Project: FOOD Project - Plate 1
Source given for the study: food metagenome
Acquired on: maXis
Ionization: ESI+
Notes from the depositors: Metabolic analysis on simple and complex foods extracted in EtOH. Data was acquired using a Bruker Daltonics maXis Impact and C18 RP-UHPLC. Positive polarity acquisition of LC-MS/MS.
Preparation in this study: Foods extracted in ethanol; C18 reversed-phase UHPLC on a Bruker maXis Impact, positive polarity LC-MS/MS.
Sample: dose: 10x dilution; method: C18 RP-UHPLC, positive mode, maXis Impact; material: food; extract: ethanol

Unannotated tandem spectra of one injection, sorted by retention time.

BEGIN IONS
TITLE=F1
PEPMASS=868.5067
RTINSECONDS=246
868.5067 100
866.4899 1
END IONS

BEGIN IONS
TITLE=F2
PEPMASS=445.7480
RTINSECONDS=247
398.3423 100
445.7482 94
399.3453 32
85.0301 8
129.0550 4
END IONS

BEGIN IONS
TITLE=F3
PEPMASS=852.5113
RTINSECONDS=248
852.5115 100
850.4958 3
END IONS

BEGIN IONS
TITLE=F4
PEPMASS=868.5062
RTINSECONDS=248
868.5060 100
END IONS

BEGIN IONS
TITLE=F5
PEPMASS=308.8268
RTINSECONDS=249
263.0819 100
206.0853 21
264.0842 18
281.0900 12
235.0832 6
156.0087 5
207.0927 5
156.0804 4
134.9982 4
236.0877 4
END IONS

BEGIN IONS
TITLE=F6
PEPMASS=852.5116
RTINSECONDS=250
852.5118 100
850.4957 1
END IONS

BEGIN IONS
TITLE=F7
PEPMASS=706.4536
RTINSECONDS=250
706.4534 100
END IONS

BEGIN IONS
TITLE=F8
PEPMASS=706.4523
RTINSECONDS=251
706.4531 100
704.4369 2
END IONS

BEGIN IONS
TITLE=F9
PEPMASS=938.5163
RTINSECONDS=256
938.5114 100
894.5295 8
895.5246 6
63.1390 3
END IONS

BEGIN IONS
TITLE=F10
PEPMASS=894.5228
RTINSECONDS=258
894.5210 100
892.5034 3
892.4212 2
END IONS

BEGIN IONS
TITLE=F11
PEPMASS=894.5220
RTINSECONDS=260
894.5216 100
892.5120 2
END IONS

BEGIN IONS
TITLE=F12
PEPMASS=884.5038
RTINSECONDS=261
884.5018 100
882.5228 15
END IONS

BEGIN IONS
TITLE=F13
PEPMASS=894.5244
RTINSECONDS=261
894.5225 100
622.0226 2
END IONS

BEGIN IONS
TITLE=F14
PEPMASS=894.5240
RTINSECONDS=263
894.5233 100
894.3043 3
END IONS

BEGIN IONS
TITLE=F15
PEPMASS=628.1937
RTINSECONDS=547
355.0706 100
299.0617 53
223.0646 52
356.0713 36
285.0107 29
359.0287 24
225.0435 23
371.0984 23
357.0673 21
224.0640 13
300.0619 13
281.0506 11
373.0851 11
372.1004 10
END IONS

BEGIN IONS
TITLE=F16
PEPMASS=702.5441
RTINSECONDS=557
339.2907 100
184.0737 36
340.2934 21
279.2675 11
364.2585 10
265.2528 8
561.5235 8
266.2839 6
647.5208 5
111.1187 4
308.2973 4
END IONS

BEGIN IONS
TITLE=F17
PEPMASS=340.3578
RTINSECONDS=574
340.3570 100
88.0775 15
338.3454 4
END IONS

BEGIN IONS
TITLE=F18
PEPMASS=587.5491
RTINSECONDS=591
587.5496 100
587.4106 3
END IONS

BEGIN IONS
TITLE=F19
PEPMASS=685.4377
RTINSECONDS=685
685.4381 100
END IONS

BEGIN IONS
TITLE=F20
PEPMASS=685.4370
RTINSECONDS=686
685.4349 100
552.3239 4
END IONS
